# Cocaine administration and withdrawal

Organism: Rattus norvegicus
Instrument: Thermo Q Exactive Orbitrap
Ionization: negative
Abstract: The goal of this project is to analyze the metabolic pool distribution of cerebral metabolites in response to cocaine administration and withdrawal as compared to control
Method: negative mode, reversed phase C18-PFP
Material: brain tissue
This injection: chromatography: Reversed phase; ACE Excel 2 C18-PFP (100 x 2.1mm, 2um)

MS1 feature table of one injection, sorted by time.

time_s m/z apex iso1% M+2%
326 300.9 7.4e5 30 -
326 560.7 4.5e5 55 -
326 610.9 8.9e4 - -
326 533.4 7.8e4 - -
326 367.3 5.7e4 - -
326 640.3 5.6e4 - -
326 299.2 4.9e4 - -
326 587.3 4.8e4 - -
326 563.7 3.9e4 - -
327 351.2 2.3e5 38 28
327 534.7 6.8e4 - -
327 606.7 5.9e4 - -
327 601.0 4.8e4 - -
327 745.3 4.6e4 - -
327 844.1 3.8e4 - -
327 473.3 1.9e6 33 6
327 536.5 2.5e5 - -
327 293.3 1.3e5 - -
327 888.1 8.1e4 - -
327 534.3 7.0e4 - -
327 877.6 5.1e4 - -
327 294.2 4.9e4 - -
327 538.8 4.8e4 - -
327 903.2 4.2e4 - -
327 267.4 2.4e5 - -
327 875.2 1.8e5 - -
327 632.8 7.4e4 55 -
327 535.1 6.1e4 - -
327 392.2 3.9e4 - -
328 562.1 3.5e6 - -
328 586.5 2.6e5 - -
328 285.2 6.4e4 - -
328 347.4 6.3e4 - -
328 325.4 5.6e4 - -
328 439.2 5.4e4 - -
328 918.5 4.2e4 - -
328 850.3 4.1e4 - -
328 818.3 3.9e4 52 -
328 549.0 3.9e4 - -
328 649.7 3.8e4 - -
